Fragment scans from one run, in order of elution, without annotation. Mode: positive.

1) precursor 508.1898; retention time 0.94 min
188.053 100
146.039 17
205.080 16
189.056 12
159.071 5
144.059 3
206.083 2
132.058 2
147.043 2
99.018 2
118.041 1
117.031 1
190.057 1

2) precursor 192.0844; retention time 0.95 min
105.045 100
132.058 94
117.034 83
130.043 77
91.028 31
103.029 25
115.030 25
119.049 24
118.040 22
131.049 15
133.061 10
104.035 9
106.048 8
79.027 7

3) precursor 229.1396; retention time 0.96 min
116.047 100
86.069 42
70.036 24
182.063 13
124.016 5
152.050 4
117.049 4
98.951 3
85.002 2
164.053 2
87.074 2
127.009 2
183.066 2
71.041 2

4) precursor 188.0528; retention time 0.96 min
118.042 100
143.051 77
115.030 35
142.044 27
146.038 27
144.059 26
91.028 21
117.034 20
145.063 8
119.045 8
116.037 7
170.040 7
147.043 5
130.044 5

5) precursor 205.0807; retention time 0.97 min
118.042 100
146.039 89
144.059 37
143.051 32
132.059 25
142.044 24
130.043 17
115.031 17
170.042 15
188.052 13
159.071 12
117.036 12
147.042 10
119.045 6

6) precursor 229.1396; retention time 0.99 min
116.047 100
86.070 40
70.036 24
182.064 15
117.051 5
152.051 3
124.016 3
71.040 3
196.090 2
98.035 2
136.054 2
98.949 2
164.049 2
87.072 2

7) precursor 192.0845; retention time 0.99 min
132.058 100
117.034 87
130.042 85
105.045 83
91.028 45
118.040 35
133.060 30
103.030 26
115.029 24
104.036 24
106.048 24
119.049 24
98.033 11
133.009 10

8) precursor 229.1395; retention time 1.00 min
116.047 100
86.070 43
70.036 41
182.063 12
117.050 5
124.016 5
152.049 4
85.001 4
164.053 3
144.045 2
136.056 2
142.066 2
165.058 2
102.030 1

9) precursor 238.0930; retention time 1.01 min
132.058 100
192.084 28
105.045 23
130.043 14
117.033 11
119.049 8
133.061 8
115.032 4
135.058 4
120.055 4
193.087 3
103.029 3
79.026 2
106.048 2

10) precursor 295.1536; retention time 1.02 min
136.040 100
120.057 40
86.070 15
166.067 11
84.017 9
121.060 4
231.097 3
165.034 3
103.030 3
182.063 3
123.020 3
119.011 3
144.080 2
102.029 2

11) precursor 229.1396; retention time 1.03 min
116.046 100
86.069 46
70.036 35
72.053 13
182.063 5
117.049 5
98.949 4
127.011 3
171.000 2
110.046 2
144.044 2
229.139 2
155.993 2
84.054 2

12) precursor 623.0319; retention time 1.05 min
623.032 100
540.003 68
477.984 25
558.015 22
475.990 15
393.963 11
455.981 10
415.968 9
413.971 9
541.006 9
331.944 7
351.952 6
289.932 4

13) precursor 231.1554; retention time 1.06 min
72.052 100
116.047 37
86.070 26
70.037 21
132.079 9
98.951 4
73.056 3
87.074 3
117.050 2
170.060 2
110.954 2
231.157 2
116.962 2
97.998 2

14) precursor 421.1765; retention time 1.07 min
117.031 100
260.136 55
144.081 26
99.019 14
230.124 14
85.001 14
261.138 10
259.115 8
118.035 8
203.048 8
228.105 8
242.126 8
136.054 7
341.149 5

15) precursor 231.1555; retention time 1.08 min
72.052 100
86.070 20
116.047 18
70.037 9
132.079 6
170.063 4
124.052 2
184.079 2
85.003 2
73.056 2
71.041 1
87.072 1

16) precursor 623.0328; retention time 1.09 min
623.032 100
540.004 71
477.986 26
558.014 20
393.964 14
475.990 14
455.984 13
415.966 11
541.005 9
413.973 7
331.945 6
351.949 5
353.948 5
289.931 4

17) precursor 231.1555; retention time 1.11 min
72.052 100
86.070 22
116.047 11
132.079 5
73.056 3
70.035 3
184.080 2
85.000 2
124.051 1
170.063 1

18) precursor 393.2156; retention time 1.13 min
216.107 100
230.124 77
309.171 73
150.070 41
198.095 31
357.194 28
182.099 26
307.156 25
164.087 24
339.181 21
212.111 19
355.179 17
210.096 17
180.084 16

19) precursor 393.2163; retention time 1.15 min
216.107 100
309.170 81
150.071 49
230.124 48
198.095 29
357.193 26
182.100 25
339.182 23
307.154 21
180.084 18
212.112 16
164.087 16
210.096 15
310.176 14

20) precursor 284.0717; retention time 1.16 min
135.008 100
112.015 39
121.011 25
196.031 25
182.033 22
205.025 22
122.019 22
126.002 21
209.016 20
143.016 20
187.010 17
113.013 17
161.029 16
116.995 15

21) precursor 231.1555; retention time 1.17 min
72.052 100
86.070 32
116.047 20
132.078 11
70.036 10
73.057 8
184.076 4
147.022 4
127.008 4
143.015 4
98.948 4
129.028 3
100.055 3

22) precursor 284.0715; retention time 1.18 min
135.009 100
121.011 33
196.033 32
182.033 29
112.015 28
191.005 28
209.017 22
113.012 21
126.004 21
233.017 21
205.024 21
251.029 19
215.008 18
168.036 18

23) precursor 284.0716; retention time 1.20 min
135.008 100
196.031 38
182.034 29
126.001 29
113.012 26
191.004 21
112.012 21
233.019 18
143.016 18
168.036 15
121.009 15
172.994 14
161.030 14
171.015 14

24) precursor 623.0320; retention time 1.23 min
623.032 100
540.004 80
477.985 29
558.016 25
393.963 19
475.991 16
455.981 15
413.970 12
415.968 10
541.005 10
331.944 9
351.952 6
457.979 5

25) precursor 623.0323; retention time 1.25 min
623.031 100
540.004 76
477.985 28
558.015 23
455.981 15
393.963 15
475.990 14
415.967 12
541.005 11
413.972 8
331.943 7
351.952 5
457.977 5
289.933 5

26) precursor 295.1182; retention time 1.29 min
132.058 100
192.084 75
136.053 19
105.047 15
120.058 9
86.070 9
135.056 9
165.037 8
133.061 6
130.042 6
129.053 5
248.111 4
193.089 4
103.029 4

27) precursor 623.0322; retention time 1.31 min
623.032 100
540.004 69
477.986 30
558.014 19
475.990 14
393.964 14
455.984 13
415.966 11
541.005 9
331.944 8
413.971 8
351.954 6
478.987 5
457.981 4

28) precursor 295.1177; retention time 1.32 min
132.059 100
192.084 64
136.054 18
120.056 16
130.042 12
193.091 10
135.058 10
248.114 9
105.045 9
86.070 8
91.030 7
117.034 7
234.063 6
166.067 6

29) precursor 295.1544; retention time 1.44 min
136.054 100
91.027 20
119.026 16
137.057 12
120.057 8
189.056 4
248.116 4
119.049 3
86.070 3
170.075 3
107.022 2
84.018 2
132.079 2
186.092 2

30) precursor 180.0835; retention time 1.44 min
120.057 100
103.029 44
121.060 12
93.044 10
91.028 6
121.042 6
77.010 4
104.031 3
95.022 3
105.017 3
102.021 2
97.941 2

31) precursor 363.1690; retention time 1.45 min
117.031 100
144.081 36
260.135 35
85.001 21
120.056 20
99.020 15
145.041 13
347.111 12
86.069 12
136.041 11
329.106 11
201.109 9
242.125 8
274.097 7

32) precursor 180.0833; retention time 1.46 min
120.057 100
103.029 51
121.061 11
91.027 8
93.044 7
104.032 7
77.010 6
121.040 4
97.941 2
95.024 1
105.020 1

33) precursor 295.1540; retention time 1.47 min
136.054 100
119.026 16
91.028 11
137.058 10
120.056 7
86.070 4
230.101 4
189.056 3
92.031 3
146.038 2
186.071 2
188.053 2
170.078 2
121.060 2

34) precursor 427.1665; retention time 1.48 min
117.030 100
136.053 49
310.119 39
148.055 29
178.069 23
194.063 18
85.001 17
270.093 15
341.139 12
266.101 12
245.096 12
118.032 11
132.058 11
280.107 11

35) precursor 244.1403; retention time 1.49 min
85.001 100
83.023 13
185.064 10
144.082 8
101.033 6
187.078 4
86.006 3
244.138 2
130.065 2
144.060 2
84.025 2
102.030 2
129.056 2
200.109 1

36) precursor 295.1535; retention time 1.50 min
136.053 100
119.025 18
91.028 13
120.057 12
137.057 7
189.055 5
146.040 3
187.096 3
230.101 3
107.024 2
118.041 2
160.074 2
188.056 2
170.077 2

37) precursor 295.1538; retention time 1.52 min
136.054 100
119.026 22
91.029 16
120.058 10
137.056 8
189.057 8
86.069 6
230.102 3
147.042 3
232.085 3
144.083 3
120.029 3
188.052 3
187.098 3

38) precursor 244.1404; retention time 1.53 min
85.001 100
83.022 15
144.082 11
187.081 6
158.060 5
185.064 4
203.069 3
84.054 3
101.035 3
110.010 3
159.024 3
154.046 3
128.048 3
130.062 3

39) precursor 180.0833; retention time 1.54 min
120.057 100
103.029 57
121.041 15
121.059 12
104.034 8
77.009 8
91.027 5
97.944 5
105.021 5
118.037 4
79.953 4
140.941 4

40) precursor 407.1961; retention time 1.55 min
117.031 100
260.135 32
144.080 10
85.000 7
261.141 5
98.070 5
130.064 4
118.034 4
99.018 4
208.079 3
242.124 3
158.096 2
158.061 2
116.047 2

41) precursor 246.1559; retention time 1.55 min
85.001 100
158.062 17
144.080 13
187.079 7
120.060 6
144.046 5
246.156 5
130.062 5
185.061 4
186.101 4
87.008 4
86.004 3
102.030 3
96.057 3

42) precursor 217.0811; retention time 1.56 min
144.059 100
143.052 11
145.062 11
130.042 4
155.040 3
117.047 3
98.951 2
127.009 2
171.071 1
103.029 1
128.043 1
128.018 1
173.087 1

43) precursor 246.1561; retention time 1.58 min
85.001 100
187.077 16
144.081 16
246.154 11
158.062 11
86.005 7
116.047 4
129.053 4
83.021 3
125.049 3
130.065 3
129.078 2
170.062 2

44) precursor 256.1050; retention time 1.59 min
192.084 100
238.093 84
136.016 39
149.038 18
150.035 15
124.017 12
150.071 9
175.057 8
193.089 8
239.096 8
165.072 6
109.005 5
163.058 4
123.021 4

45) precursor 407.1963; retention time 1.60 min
117.031 100
260.136 40
144.081 24
85.001 11
99.018 5
130.065 4
208.082 4
261.139 4
236.077 4
98.072 4
242.127 4
149.054 3
120.056 3
118.036 3

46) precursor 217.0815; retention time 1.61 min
144.060 100
145.063 11
143.051 11
155.041 2
130.039 2
171.072 2
117.042 2
115.032 1
127.035 1
128.030 1
132.056 1
103.029 1

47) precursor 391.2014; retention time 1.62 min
230.124 100
309.170 41
307.154 35
355.178 31
216.107 23
150.072 22
120.058 21
164.089 19
231.129 15
212.111 14
198.094 13
116.046 9
373.192 9
242.090 9

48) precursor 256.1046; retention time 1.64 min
192.085 100
238.092 58
136.017 31
149.040 27
150.035 18
124.017 15
193.088 12
165.071 9
175.058 9
126.031 7
194.097 6
239.096 6
109.003 5
120.057 5

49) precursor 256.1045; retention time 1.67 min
192.084 100
238.093 75
136.017 36
150.035 24
149.039 23
124.016 15
239.097 9
126.032 9
175.058 9
165.072 8
178.068 7
109.002 7
193.088 7
194.098 6

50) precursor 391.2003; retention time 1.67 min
230.124 100
307.155 36
120.057 23
355.178 21
216.107 20
309.170 20
212.112 17
231.128 11
164.086 11
198.096 11
150.071 9
219.134 8
308.159 8
357.192 6

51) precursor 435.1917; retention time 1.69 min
117.031 100
260.136 52
144.080 11
85.001 9
261.138 7
118.034 6
242.122 6
86.069 5
98.070 5
146.060 5
99.019 5
145.030 4
160.042 3
156.040 3

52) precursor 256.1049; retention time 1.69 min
192.085 100
238.092 71
136.017 38
149.040 23
150.034 22
124.017 19
193.088 15
239.094 9
175.056 8
163.054 8
178.067 7
123.021 6
194.094 5
127.016 5

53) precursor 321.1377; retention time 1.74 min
144.080 100
84.053 16
145.082 10
86.065 2
116.046 2
87.052 2
156.055 2
158.032 2
146.039 2
71.042 2
85.056 1

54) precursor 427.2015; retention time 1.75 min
343.155 100
264.112 48
198.074 39
194.063 38
391.177 35
158.097 26
120.058 24
310.118 20
344.161 20
148.055 20
246.100 18
341.147 16
265.111 12
202.070 12

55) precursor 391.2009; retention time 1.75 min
216.071 100
230.123 56
307.154 35
218.085 26
212.113 18
114.030 17
355.180 15
142.064 14
86.068 12
170.061 12
188.039 12
132.079 12
164.085 12
375.169 11

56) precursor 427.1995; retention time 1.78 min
343.157 100
198.074 49
120.058 46
194.064 43
148.056 33
158.098 32
391.180 27
246.101 24
136.053 22
230.126 22
264.111 20
265.140 20
309.113 19
164.087 19

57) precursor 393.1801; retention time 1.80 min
216.071 100
142.064 30
230.124 22
218.086 21
150.035 18
247.126 13
120.057 13
375.168 12
217.074 11
188.076 10
132.079 10
188.039 9
198.060 8
170.059 8

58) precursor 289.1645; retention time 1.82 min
144.080 100
84.054 27
130.064 16
145.084 5
131.061 2
142.101 2
116.049 2
123.020 2
143.100 2
110.046 2
152.087 1
186.060 1
185.071 1
130.027 1

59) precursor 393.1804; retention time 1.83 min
216.071 100
142.064 21
218.086 18
230.123 15
188.074 14
375.170 13
150.033 10
247.128 9
307.158 8
120.058 8
188.038 8
180.050 7
168.045 7
132.078 7

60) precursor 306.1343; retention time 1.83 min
188.053 100
146.039 34
202.054 30
144.060 16
189.056 16
170.037 15
114.030 13
205.082 12
147.040 11
159.072 9
216.048 8
276.099 8
132.056 7
146.062 7

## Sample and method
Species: Tricholoma murrillianum
Acquired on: impact HD
This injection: setting: wild collected, mushroom festival, rural; extract: methanol; material: mushroom fruiting body tissue
Dataset: Mount Pisgah Mushrooms 2019 Samples
MassIVE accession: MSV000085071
